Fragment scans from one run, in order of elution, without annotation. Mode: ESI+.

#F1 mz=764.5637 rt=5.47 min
strong (>30%): 764.5609 575.5022
medium (5-30%): 747.5266 729.5265 713.5339 631.4949 613.4831 579.5315 465.2851 437.3291 435.3089 293.2107
weak (<5%): 746.5535 711.5167 695.5182 629.4452 623.4891 605.4788 599.5013 597.4843 573.4886 449.2919 277.2184

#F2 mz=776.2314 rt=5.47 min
strong (>30%): 776.2310 741.1933 503.1075 445.1200 429.0887 371.1015 355.0702 341.0182 281.0516
medium (5-30%): 519.1386 415.0365 389.1121 297.0828 266.9995 223.0636 207.0319
weak (<5%): 725.1648 221.0841 147.0655

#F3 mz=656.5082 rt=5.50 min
strong (>30%): 656.5084
medium (5-30%): 621.4843 605.4772 603.4563 561.4521 533.4181 521.4521 421.2942 393.2611 327.2534 277.2176 261.2200
weak (<5%): 639.4455 638.5084 638.4854 591.3699 549.4792 545.4506 521.3869 519.4408 467.3714 413.2903 411.2792 405.2988 393.2758 383.2413 377.2763 377.2647 333.2431 317.2470 313.2823 281.0135 259.2056 243.2105 163.1494 151.1140

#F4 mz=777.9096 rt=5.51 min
strong (>30%): 743.1949 742.1975 505.1064 504.1091 503.1074 447.1198 446.1203 445.1202 430.0909 429.0883 373.1016 372.1022 371.1020 357.0675 356.0708 355.0715 342.0184 341.0196 282.0519 281.0516
medium (5-30%): 759.5691 718.4396 604.5410 594.4579 521.1380 520.1402 519.1382 431.0884 389.1121 298.0831 297.0840 283.0516 268.0002 266.9993 223.0641 207.0323

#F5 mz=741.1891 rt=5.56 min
strong (>30%): 741.1865 503.1062 429.0903 281.0499 184.0742
medium (5-30%): 732.5570 723.4963 682.4841 599.5077 415.0336 355.0734 341.0159 326.9709 299.0591 295.1046 281.0690 221.0810 207.0303 147.0662
weak (<5%): 725.1459 324.9913 280.1548

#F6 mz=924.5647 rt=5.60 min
strong (>30%): 730.5351
medium (5-30%): 924.5632 184.0724
weak (<5%): 922.7347 921.7216 906.6129

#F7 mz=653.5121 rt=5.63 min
strong (>30%): 618.5200
medium (5-30%): 636.5402 617.5107 428.3662 373.2447 356.2957 340.2891 337.2750 317.2115 313.2792 196.0424 195.0364 135.1179 59.0640
weak (<5%): 354.2617 353.2747

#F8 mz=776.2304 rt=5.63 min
strong (>30%): 776.2300 371.1010 355.0699
medium (5-30%): 741.1957 503.1093 445.1193 429.0877 341.0175 297.0830 281.0518 266.9992 223.0626
weak (<5%): 603.5333 519.1417 415.0378 389.1148 359.0286 299.0684 221.0813 207.0312 149.0468

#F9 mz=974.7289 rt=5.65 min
strong (>30%): 974.7189 780.5524
medium (5-30%): 939.6908 921.6771 184.0740

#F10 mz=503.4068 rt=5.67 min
strong (>30%): 503.4107 461.3988 415.3542
medium (5-30%): 461.3571 443.3552 431.3585 431.3438 425.3485 419.3477 401.3369 347.2543 261.1801 249.1472 229.1414 199.1129 175.1108 151.0376 137.0615 109.0663
weak (<5%): 287.2735 173.0950 163.1165 123.1165

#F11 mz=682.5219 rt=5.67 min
strong (>30%): 682.5231 605.4803 293.2125
medium (5-30%): 665.4933 647.4896 631.4879 629.4856 587.4724 577.4592 577.4346 563.4702 547.4699 437.2895 411.2812 409.2582 393.2677 377.2913 355.2840 353.2679 313.2768
weak (<5%): 587.5019 575.5096 571.4560 547.5057 513.4286 493.3976 421.3258 383.2417 379.2846 285.2430 277.2152 275.2027 261.2291 261.2136 145.1031 71.0887

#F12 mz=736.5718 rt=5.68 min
strong (>30%): 736.5650
medium (5-30%): 718.5647 701.5316 613.4829 577.4168 421.2907 407.3152
weak (<5%): 734.2561 734.1968 719.5702 719.5267 719.4995 718.5302 718.5016 701.4930 690.5267 683.5410 676.4650 674.5438 673.5367 618.4912 595.4643 587.4455 585.4437 577.3904 574.5168 547.4793 519.3688 493.4269 489.3599 415.3234 376.2651 277.2257 184.0724 179.1467 171.1177

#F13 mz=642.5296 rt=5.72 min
strong (>30%): 642.5287 591.4974 507.4030 467.3721 313.2733
medium (5-30%): 624.5165 589.4792 573.4860 351.2517 335.2576 277.2156 261.2206 243.2090
weak (<5%): 607.4926 239.2372

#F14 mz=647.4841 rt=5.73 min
strong (>30%): 647.4819 559.3956
medium (5-30%): 629.4805
weak (<5%): 630.4781 587.4607 547.4021 531.3987 530.3947 529.3814 507.3812 507.3590 478.3584 477.3501 394.2636 391.2452 373.2374 353.2795 335.2534 335.2244 317.2079 313.2962 313.2705 303.1636 223.1307

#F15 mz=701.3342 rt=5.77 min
strong (>30%): 606.1386 184.0729
medium (5-30%): 685.0038
weak (<5%): 605.1210 124.9987

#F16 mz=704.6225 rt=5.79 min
strong (>30%): 185.0757 184.0737
medium (5-30%): 702.3422 686.5664 184.8556 125.0003
weak (<5%): 86.0989

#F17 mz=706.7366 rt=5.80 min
strong (>30%): 186.0778 185.0763 184.0737
medium (5-30%): 187.0810
weak (<5%): 704.3471 688.5724 125.0004

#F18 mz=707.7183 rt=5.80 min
strong (>30%): 186.0776 185.0762 184.0734
medium (5-30%): 187.0806
weak (<5%): 689.5751 188.0829

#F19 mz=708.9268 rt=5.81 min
strong (>30%): 657.5063 186.0782 185.0766 184.0731
medium (5-30%): 706.3530 690.5275 673.5098 655.4982 649.5061 631.4871 613.4802 597.4879 573.4911 573.4142 409.2662 393.2709 381.2970 379.2843 293.2144 277.2135 261.2208 188.0814 187.0799
weak (<5%): 690.5446 531.4057 411.2710 377.2665 275.2007 127.0044 124.9992

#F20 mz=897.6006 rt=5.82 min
strong (>30%): 703.5744
medium (5-30%): 897.6060 184.0731

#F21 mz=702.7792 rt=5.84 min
strong (>30%): 576.5046 184.0744
medium (5-30%): 685.5592 575.4969
weak (<5%): 125.0012

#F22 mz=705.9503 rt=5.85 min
strong (>30%): 185.0772 184.0742
medium (5-30%): 186.0782
weak (<5%): 687.5694 125.0006

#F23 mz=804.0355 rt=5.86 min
strong (>30%): 785.5999 784.5508 783.5653 745.5587 597.4888 505.3580 311.2582 184.0727
medium (5-30%): 802.5349 786.6113 785.6437 784.6016 782.5718 745.4831 703.5163 631.4940 630.5769 629.5377 621.4799 619.5349 615.5012 602.5210 599.5034 547.3528 521.3519 521.3396 509.4022 509.3680 508.3959 493.3835 310.3016 293.2141 280.2626 278.2518 277.2200 185.0811

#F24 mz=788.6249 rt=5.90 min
strong (>30%): 647.5014
medium (5-30%): 788.6182 603.5323 361.2749

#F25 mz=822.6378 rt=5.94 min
strong (>30%): 627.5334
medium (5-30%): 536.3336 341.3055

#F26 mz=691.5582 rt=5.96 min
strong (>30%): 691.5544
medium (5-30%): 674.4926 673.4836 593.5259 589.4730 435.2765 397.2912 313.2678 277.2156 184.0736 59.0647
weak (<5%): 673.5464 661.4839 655.4860 589.5059 575.4844 519.4167 505.3469 445.3642 435.3031 411.1967 409.2924 409.2542 409.2196 314.2787 241.2070 239.2329 235.2112 185.0950 185.0796 153.0963 145.1031 121.0996

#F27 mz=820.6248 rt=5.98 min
strong (>30%): 820.6190 627.5325 521.3444 218.0187
medium (5-30%): 803.5984 802.6067 785.5906 631.4917 603.5348 547.3632 523.3609 505.3548 493.3873 491.3778 341.3054 293.2115
weak (<5%): 817.9998 817.9401 802.5759 776.5126 767.5864 761.4457 760.5828 749.4797 651.5273 625.5270 623.5002 613.4770 605.4760 601.5125 599.4965 575.5019 540.2947 509.3872 221.0678 184.0730

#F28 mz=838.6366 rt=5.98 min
strong (>30%): 653.5471
medium (5-30%): 838.6290
weak (<5%): 652.5352 493.3882

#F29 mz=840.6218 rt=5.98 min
strong (>30%): 782.5682 655.5554
medium (5-30%): 822.5892 654.5503 653.5502 627.5319 599.5014 184.0735
weak (<5%): 823.5665 628.5391 603.5247

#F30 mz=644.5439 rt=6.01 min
strong (>30%): 644.5429 575.5020 481.3849 467.3717 337.2740 313.2734
medium (5-30%): 593.5106 495.4230 453.3553 353.2668 263.2371
weak (<5%): 609.5544 609.4901 591.4760 484.3998 245.2279 81.0715

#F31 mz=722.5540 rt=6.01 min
strong (>30%): 722.5527 573.4885 184.0736
medium (5-30%): 705.5299 687.5070 589.4805 573.5162 451.3015 449.2886 425.2919 411.3085 337.2668 277.2124 125.0006
weak (<5%): 704.5611 687.5399 467.4232 409.2940 313.2766 311.2525 189.0770 185.1292

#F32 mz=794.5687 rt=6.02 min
strong (>30%): 794.5781
medium (5-30%): 605.4755 521.3468 467.3734 293.2103 184.0730
weak (<5%): 792.0810 777.5850 759.5768 725.5684 599.5064 587.4678 477.3127 465.3567

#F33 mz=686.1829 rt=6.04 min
strong (>30%): 686.1823 371.1008 355.0697
medium (5-30%): 429.0912 373.0794 297.0833 281.0514 266.9999 223.0627
weak (<5%): 341.0177 207.0308

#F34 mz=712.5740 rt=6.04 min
strong (>30%): 712.5672
medium (5-30%): 677.5313 659.5274 589.4763 553.4080 421.3094 421.2921 383.3141 277.2141
weak (<5%): 694.4993 653.5167 617.4816 589.4964 553.3773 529.5308 505.3795 465.3450 423.3557 355.0667 281.0431 267.0017 239.2362 227.1252 151.1160 95.0887

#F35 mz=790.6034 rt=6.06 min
strong (>30%): 732.5515 649.5155 605.5388 604.5353
medium (5-30%): 603.5320 184.0729

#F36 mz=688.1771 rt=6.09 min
strong (>30%): 688.1812 357.0684 355.0715
medium (5-30%): 431.0843 430.0885 429.0897 375.0784 373.0986 372.1016 371.1012 356.0701 299.0834 297.0849 283.0512 282.0502 281.0502 266.9997 225.0609 223.0636 207.0336
weak (<5%): 671.1548 447.1115 374.0742 343.0164 342.0226 341.0195 301.0599 298.0851 285.0135 268.9981 267.9982 224.0662 209.0334 208.0336

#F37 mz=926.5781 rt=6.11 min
strong (>30%): 926.5894 732.5524
medium (5-30%): 184.0737

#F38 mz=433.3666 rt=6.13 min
strong (>30%): 391.3546 125.0609
medium (5-30%): 139.0788 112.9311

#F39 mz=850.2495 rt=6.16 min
strong (>30%): 850.2510 445.1208 371.1013 355.0701
medium (5-30%): 815.2134 577.1271 519.1395 503.1089 429.0882 341.0188 297.0827 281.0516 266.9999 223.0636
weak (<5%): 415.0368 207.0329

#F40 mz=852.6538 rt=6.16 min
strong (>30%): 852.6521 817.2114 447.1187 445.1185 373.1008 372.1010 371.1026 357.0687 356.0717 355.0696 341.0184 281.0522 267.0002
medium (5-30%): 767.6279 579.1237 529.3874 521.1340 505.1065 503.1096 489.3934 446.1196 431.0871 430.0889 429.0875 417.0362 343.0154 342.0204 299.0774 297.0837 283.0478 282.0515 268.9997 267.9993 223.0633 207.0331 147.0644

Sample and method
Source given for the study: Homo sapiens/Rattus norvegicus
Method: QTOF positive mode
Study: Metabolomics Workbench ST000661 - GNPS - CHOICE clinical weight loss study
